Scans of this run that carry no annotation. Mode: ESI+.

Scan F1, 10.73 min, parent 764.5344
Major (over 10%): 764.5356
Minor (up to 10%): 186.1258, 216.9262, 226.9532, 380.2489, 409.2721, 438.2905, 447.2922, 467.3119, 496.3337, 496.8365, 505.3393, 525.3558, 525.8547, 737.5094, 744.8530, 745.1856, 745.5215

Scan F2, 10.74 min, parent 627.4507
Major (over 10%): 117.0932, 158.9651, 216.9254, 226.9550, 331.2132, 351.2317, 380.2490, 389.2549, 409.2705, 409.7705, 438.2939, 438.7972, 447.2993, 467.3130, 505.3399, 563.3818, 621.4223, 622.4276

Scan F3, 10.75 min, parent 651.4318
Major (over 10%): 628.7674, 629.1024, 629.4359, 629.7709
Minor (up to 10%): 158.9659, 226.9552, 337.1077, 628.6310, 628.9101, 629.0004, 629.3069, 630.1046, 630.4427, 648.1147, 648.4484, 648.7861, 649.1230, 649.4588

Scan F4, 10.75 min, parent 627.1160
Major (over 10%): 158.9655, 216.9243, 226.9558, 351.2296, 371.2464, 380.2519, 389.2542, 409.2711, 409.7726, 438.2951, 438.7917, 447.2982, 467.3157, 496.3359, 505.3406, 563.3829, 621.4236, 624.0347

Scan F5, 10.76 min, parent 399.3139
Major (over 10%): 129.9889, 399.3121
Minor (up to 10%): 197.9784, 265.9647, 397.2980

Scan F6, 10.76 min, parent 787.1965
Major (over 10%): 226.9539, 764.2017, 764.5363, 764.8694, 765.2022, 765.5422
Minor (up to 10%): 158.9682, 265.9658, 362.9350, 628.7704, 745.1855, 760.3115, 764.6876, 765.1253, 765.8743, 768.7752, 769.5220, 783.8810

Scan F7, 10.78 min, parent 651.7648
Major (over 10%): 628.7679, 629.1025, 629.4374, 629.7723, 630.1059, 648.4492, 648.7838
Minor (up to 10%): 158.9670, 226.9546, 243.9436, 337.1093, 338.1097, 628.4302, 629.5389, 630.4393, 648.1110, 649.1152, 649.4533

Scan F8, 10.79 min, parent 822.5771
Major (over 10%): 764.2009, 764.5406, 764.8699, 822.5787
Minor (up to 10%): 158.9658, 216.9231, 226.9547, 265.9683, 380.2515, 409.2741, 467.3207, 496.3363, 525.3583, 583.9042, 765.2032, 765.5336, 805.3124, 819.5649

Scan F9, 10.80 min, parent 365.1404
Major (over 10%): 90.9787, 158.9656, 226.9529, 365.1409
Minor (up to 10%): 129.9903, 161.0195, 184.8900, 243.1062

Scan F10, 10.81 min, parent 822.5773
Major (over 10%): 764.1996, 764.5344, 822.5773
Minor (up to 10%): 158.9680, 216.9260, 226.9545, 265.9685, 380.7523, 409.2725, 430.9168, 467.3143, 496.3382, 525.3509, 554.3720, 764.8686, 765.2040, 765.5373, 795.5560

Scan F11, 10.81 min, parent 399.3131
Major (over 10%): 129.9900, 399.3138
Minor (up to 10%): 90.9785, 197.9778

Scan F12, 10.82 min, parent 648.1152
Major (over 10%): 628.7669, 629.1026, 629.4366, 629.7706, 648.1147
Minor (up to 10%): 158.9663, 197.9774, 226.9549, 265.9677, 337.1077, 389.2564, 467.3061, 496.3354, 496.8525, 583.8990, 621.4201, 628.6908, 630.1022

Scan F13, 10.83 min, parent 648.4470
Major (over 10%): 628.7672, 629.1034, 629.4362, 629.7709, 648.4492
Minor (up to 10%): 90.9775, 129.9887, 158.9643, 226.9540, 337.1050, 389.2542, 408.2703, 467.3108, 496.3369, 505.3402, 525.3530, 621.4253, 630.1111

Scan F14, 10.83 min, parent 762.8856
Major (over 10%): 216.9265, 226.9534, 389.2560, 409.2708, 438.2950, 447.2984, 467.3150, 496.3373, 496.8362, 505.3387, 525.3608, 554.3778, 583.3990, 679.4614, 737.5060, 760.1221, 760.3071, 760.5297

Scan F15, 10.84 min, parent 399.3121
Major (over 10%): 129.9897, 399.3132
Minor (up to 10%): 90.9784, 158.9645, 226.9587

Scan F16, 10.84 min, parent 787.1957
Major (over 10%): 764.2003, 764.5350, 764.8708, 765.2044, 765.5406
Minor (up to 10%): 158.9675, 226.9550, 243.9435, 265.9646, 764.0204, 765.0321, 765.4597, 765.8726, 783.2894, 783.5387, 783.8833, 784.2124, 784.5486

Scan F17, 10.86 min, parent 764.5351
Major (over 10%): 764.5349
Minor (up to 10%): 226.9539, 380.2501, 409.2737, 438.2963, 438.7966, 447.2971, 467.3130, 496.3338, 505.3413, 525.3581, 525.8555, 554.3769, 554.8747, 583.3974, 621.4249, 679.4641, 737.5097

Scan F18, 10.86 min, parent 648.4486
Major (over 10%): 648.4480
Minor (up to 10%): 158.9645, 226.9544, 337.1077, 389.2553, 409.2721, 438.2945, 447.2966, 467.3098, 496.3351, 525.3568, 525.8655, 563.3792, 583.9009, 628.7660, 629.0992, 629.4360, 629.7743

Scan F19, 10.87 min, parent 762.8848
Major (over 10%): 216.9246, 226.9530, 351.2310, 380.2512, 389.2578, 409.2692, 438.2920, 447.2977, 467.3137, 467.8196, 496.3341, 525.3557, 554.3771, 583.3985, 679.4653, 737.5081, 760.1055, 760.5038

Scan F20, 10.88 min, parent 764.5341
Major (over 10%): 764.5342
Minor (up to 10%): 226.9531, 380.2491, 389.2569, 409.2720, 438.2920, 438.7983, 447.2960, 467.3143, 467.8145, 496.3328, 496.8330, 525.3585, 554.3788, 583.3958, 621.4280, 679.4694, 737.5100

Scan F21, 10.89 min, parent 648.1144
Major (over 10%): 648.1144
Minor (up to 10%): 117.0923, 226.9538, 337.1068, 389.2539, 409.2713, 438.2899, 447.2955, 467.3161, 496.3350, 505.3381, 554.3784, 563.3852, 621.4264, 628.7670, 629.0990, 629.4368

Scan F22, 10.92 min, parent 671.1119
Major (over 10%): 226.9551, 648.1142, 648.4490, 648.7839, 649.1174, 649.4512
Minor (up to 10%): 90.9790, 129.9895, 158.9653, 197.9754, 265.9648, 647.4431, 647.7789, 649.7859, 651.4525, 651.7097, 651.9520, 668.1245

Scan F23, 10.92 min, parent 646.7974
Major (over 10%): 175.1371, 226.9538, 337.1063, 351.2325, 371.2438, 380.2540, 389.2540, 409.2714, 409.7757, 438.2943, 438.7958, 447.2975, 467.3151, 496.3360, 505.3434, 525.3571, 563.3826, 621.4292

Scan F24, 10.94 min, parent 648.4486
Major (over 10%): 648.4486
Minor (up to 10%): 380.2481, 389.2540, 409.2719, 438.2912, 447.2999, 467.3163, 563.3814, 621.4228

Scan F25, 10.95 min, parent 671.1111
Major (over 10%): 648.1147, 648.4495, 648.7838, 649.1187, 649.4515
Minor (up to 10%): 129.9892, 158.9647, 226.9536, 265.9644, 647.4402, 647.7798, 647.9410, 648.9587, 649.7911, 651.4493, 651.7054, 651.9645, 652.2022

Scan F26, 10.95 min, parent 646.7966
Major (over 10%): 117.0927, 175.1342, 186.1267, 226.9536, 313.1992, 380.2512, 389.2550, 409.2680, 438.2905, 438.7970, 447.2956, 448.2998, 467.3130, 496.3329, 505.3426, 525.3583, 563.3811, 621.4232

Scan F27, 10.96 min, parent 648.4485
Major (over 10%): 648.4486
Minor (up to 10%): 389.2559, 409.2710, 447.2955, 505.3383, 621.4237

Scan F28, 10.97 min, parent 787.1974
Major (over 10%): 764.2005, 764.5345, 764.8685, 765.2015, 765.5386
Minor (up to 10%): 226.9532, 763.9623, 764.3452, 764.6676, 764.7214, 765.8742, 766.2194, 783.5392, 783.7813, 783.8821, 784.2196, 784.5447, 785.5544

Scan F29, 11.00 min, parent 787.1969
Major (over 10%): 764.1995, 764.5343, 764.8682, 765.2029, 765.5345
Minor (up to 10%): 158.9663, 226.9536, 243.9444, 764.3712, 764.6557, 765.8695, 766.2009, 783.5411, 783.7859, 783.8817, 784.2145, 784.5494, 785.5589

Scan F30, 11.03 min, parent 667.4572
Major (over 10%): 648.1145, 648.4493, 648.7834, 649.1204
Minor (up to 10%): 90.9786, 158.9650, 226.9539, 647.7759, 648.5953, 649.4507, 649.7850, 651.4545, 651.7072, 651.9505, 664.4718, 665.4674, 665.9558, 667.4611

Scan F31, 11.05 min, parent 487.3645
Major (over 10%): 158.9652, 487.3650
Minor (up to 10%): 90.9779, 129.9907, 216.9268, 217.0785, 226.9545, 485.3467

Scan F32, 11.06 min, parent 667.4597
Major (over 10%): 226.9538, 648.1139, 648.4492, 648.7835, 649.1177, 667.4597
Minor (up to 10%): 90.9774, 129.9884, 158.9661, 647.7913, 648.2988, 648.3431, 649.4501, 651.4529, 651.6961, 651.9563, 664.4727, 665.9564

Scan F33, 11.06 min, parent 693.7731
Major (over 10%): 158.9655, 216.9256, 226.9537, 648.1144, 648.4490, 648.7819, 649.1145, 667.4647, 667.7912, 668.1310, 691.4712, 691.7409, 691.8079, 692.1383
Minor (up to 10%): 90.9766, 265.9670, 649.4534, 668.4607

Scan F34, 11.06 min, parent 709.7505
Major (over 10%): 129.9873, 226.9524, 265.9670, 365.1418, 648.1142, 691.4604, 706.1545, 706.4880, 707.4967, 709.7442
Minor (up to 10%): 197.9765, 648.4539, 695.4833, 706.4420, 706.7422, 706.8270, 706.9919, 707.1548

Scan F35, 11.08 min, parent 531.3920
Major (over 10%): 90.9784, 158.9657, 226.9521, 531.3906
Minor (up to 10%): 129.9902, 135.0054

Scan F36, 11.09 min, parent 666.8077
Major (over 10%): 226.9545, 648.1135, 648.4484, 648.7832, 649.1190, 663.4725
Minor (up to 10%): 90.9758, 129.9859, 158.9655, 216.9252, 265.9655, 648.0142, 648.2858, 649.4527, 651.6891, 651.9525, 652.2079, 664.4741

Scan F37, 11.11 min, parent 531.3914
Major (over 10%): 90.9779, 158.9666, 226.9542, 531.3906
Minor (up to 10%): 129.9893, 529.3173, 529.3754

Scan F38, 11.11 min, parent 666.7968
Major (over 10%): 158.9660, 226.9544, 648.1153, 648.4473, 648.7823, 649.1188, 663.4727, 664.4744, 666.7874
Minor (up to 10%): 90.9772, 129.9876, 265.9645, 447.2917, 648.7134, 649.4492, 651.7043, 651.9568, 652.2054

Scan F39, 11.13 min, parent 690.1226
Major (over 10%): 216.9253, 226.9544, 648.1150, 648.4517, 666.7924, 667.1288, 667.4618, 667.7953, 668.1324, 668.4632, 688.2202, 688.4767
Minor (up to 10%): 158.9659, 648.7822, 667.7374, 668.8018, 687.4791, 687.9767

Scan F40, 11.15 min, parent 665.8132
Major (over 10%): 90.9777, 158.9657, 226.9538, 265.9639, 389.2600, 409.2662, 447.2943, 648.1138, 648.4464, 648.7762, 651.7037, 651.9470, 663.4697
Minor (up to 10%): 380.2504, 467.3144, 467.8163, 496.3336, 503.3240

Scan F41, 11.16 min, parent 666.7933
Major (over 10%): 158.9672, 226.9536, 648.1191, 648.4465, 648.7828, 663.4717, 664.4786, 666.7887
Minor (up to 10%): 265.9634, 380.2534, 438.2912, 447.2933, 467.3163, 496.3360, 621.4214, 649.1228, 651.4564, 651.6991

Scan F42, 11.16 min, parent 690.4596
Major (over 10%): 226.9543, 666.7845, 667.4598, 667.7958, 668.1312, 668.4666, 668.8004
Minor (up to 10%): 158.9664, 216.9248, 352.9018, 648.1181, 648.4491, 667.1187, 669.1322, 687.4660, 687.9755, 688.2194, 688.4750

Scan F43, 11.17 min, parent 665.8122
Major (over 10%): 158.9654, 226.9538, 265.9644, 351.2301, 380.2467, 389.2543, 409.2740, 438.2894, 447.3011, 467.3125, 505.3367, 525.3483, 563.3832, 621.4218, 648.1176, 648.4431, 651.4484, 663.4686

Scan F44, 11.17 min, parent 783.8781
Major (over 10%): 226.9521, 764.1977, 764.5334, 764.8687, 765.2026, 783.8802
Minor (up to 10%): 90.9773, 158.9638, 242.9264, 265.9664, 304.9799, 667.8035, 746.7711, 764.0125, 764.7017, 764.7839, 765.5353, 765.8747

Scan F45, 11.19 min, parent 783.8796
Major (over 10%): 226.9531, 764.1987, 764.5348, 764.8650, 765.2001, 783.8812
Minor (up to 10%): 158.9669, 243.9431, 265.9627, 379.9202, 496.3353, 667.4659, 667.8004, 764.0876, 765.0999, 765.2720, 765.5299, 765.8715

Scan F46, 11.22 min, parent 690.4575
Major (over 10%): 667.4611, 667.7956, 668.1293, 668.4650
Minor (up to 10%): 158.9654, 216.9248, 226.9538, 666.7874, 667.1257, 667.6279, 667.6808, 668.7966, 669.1311, 669.4743, 687.0645, 687.4697, 688.2168, 688.4801

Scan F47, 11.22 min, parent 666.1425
Major (over 10%): 117.0920, 158.9667, 226.9541, 389.2534, 409.2715, 438.2939, 447.2963, 467.3076, 496.3322, 496.8377, 505.3366, 525.3582, 563.3813, 621.4232, 648.1171, 651.6971, 663.4701, 664.4769

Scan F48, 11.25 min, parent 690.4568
Major (over 10%): 667.4612, 667.7950, 668.1290, 668.4634, 668.7996
Minor (up to 10%): 216.9237, 226.9542, 265.9663, 666.7839, 667.1241, 667.5773, 668.7071, 669.1324, 686.8074, 687.1415, 687.9745, 688.2247, 688.4825

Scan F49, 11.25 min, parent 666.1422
Major (over 10%): 117.0919, 158.9649, 226.9539, 380.2495, 389.2555, 409.2716, 438.2929, 447.2966, 467.3166, 496.3370, 505.3380, 525.3555, 554.3753, 563.3801, 621.4229, 651.9470, 663.4709, 664.4709

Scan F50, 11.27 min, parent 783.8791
Major (over 10%): 764.1982, 764.5317, 764.8643, 783.8807
Minor (up to 10%): 158.9658, 226.9526, 265.9654, 438.2887, 496.3277, 554.3752, 667.4597, 667.7885, 668.1356, 668.4636, 765.2017, 765.5247, 765.8722, 780.5311

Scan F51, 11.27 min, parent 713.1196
Major (over 10%): 226.9529, 667.4604, 667.7954, 668.1309, 668.4658, 668.7962, 709.4943, 709.7426, 709.9944, 710.2454, 710.4938, 710.8151, 711.1536, 711.4821
Minor (up to 10%): 265.9635, 304.9749, 669.1304, 710.7457

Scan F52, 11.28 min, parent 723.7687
Major (over 10%): 158.9656, 216.9230, 226.9536, 667.4619, 667.7932, 668.1343, 668.4631, 709.4921, 709.7510, 709.9922
Minor (up to 10%): 243.9468, 667.3925, 668.8014, 706.9915, 710.2480, 720.5005, 721.4957, 722.0888

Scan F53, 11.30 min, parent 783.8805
Major (over 10%): 764.1937, 764.5307, 764.8632, 783.8796
Minor (up to 10%): 158.9665, 226.9541, 243.9402, 265.9658, 380.2475, 389.2513, 467.3176, 496.3291, 525.3534, 667.4600, 667.7924, 668.1282, 765.1987, 765.5182

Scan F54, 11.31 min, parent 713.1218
Major (over 10%): 226.9529, 667.4586, 667.7944, 668.1304, 668.4673, 709.4957, 709.7442, 709.9927, 710.2449, 710.4930, 710.8110, 711.1463, 711.4801
Minor (up to 10%): 265.9629, 668.7979, 686.8035, 687.1385, 710.7638

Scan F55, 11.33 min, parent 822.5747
Major (over 10%): 226.9531, 822.5744
Minor (up to 10%): 90.9795, 158.9675, 216.9265, 243.9471, 265.9645, 362.9273, 430.9125, 667.7827, 668.1304, 764.1996, 764.5276, 764.8721, 783.8810, 805.2895, 805.5599, 820.0561

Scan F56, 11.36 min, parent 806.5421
Major (over 10%): 226.9529, 265.9639, 362.9278, 783.5461, 783.8796, 784.2124, 784.5510, 784.8837
Minor (up to 10%): 158.9656, 227.9580, 430.9151, 469.9295, 667.4590, 667.8013, 764.5313, 764.8681, 783.7938, 785.2205

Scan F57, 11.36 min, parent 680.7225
Major (over 10%): 158.9666, 226.9560, 270.9768, 337.1078, 365.1418, 495.2676, 551.3333, 607.3920, 663.4562, 677.1320, 677.2225, 677.4622, 677.7167, 677.7955, 677.8546, 678.1376, 678.4703, 680.7208

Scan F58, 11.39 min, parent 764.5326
Major (over 10%): 226.9541, 764.5316
Minor (up to 10%): 90.9765, 101.0708, 158.9638, 216.9237, 218.9266, 265.9615, 733.6906, 742.3003, 744.8525, 746.5108, 747.0074, 751.3023, 751.5143, 751.7026, 761.2705, 761.5297

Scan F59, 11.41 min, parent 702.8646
Major (over 10%): 158.9651, 226.9530, 362.9276
Minor (up to 10%): 90.9785, 129.9893, 227.9581, 265.9650, 294.9421, 430.9126, 495.2650, 551.3304, 607.4031, 663.4651, 667.4614, 667.7925, 668.1276, 668.4664, 677.1186

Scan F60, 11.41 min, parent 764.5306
Major (over 10%): 226.9518, 764.5323
Minor (up to 10%): 101.0723, 158.9643, 216.9213, 352.8995, 496.3334, 733.6816, 733.8916, 734.1033, 745.1692, 746.5072, 747.0134, 747.2585, 751.3068, 761.2733, 761.5189, 762.5367

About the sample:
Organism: Homo sapiens
Mass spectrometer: impact
Study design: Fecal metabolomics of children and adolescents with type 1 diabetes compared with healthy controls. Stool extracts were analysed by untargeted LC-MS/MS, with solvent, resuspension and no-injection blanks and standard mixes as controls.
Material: feces
Method: C18 reverse phase, positive ESI, Bruker Maxis Impact
Clinical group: healthy
Extract: methanol-water (1:1)
Data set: SEED Grants - - Fecal
MassIVE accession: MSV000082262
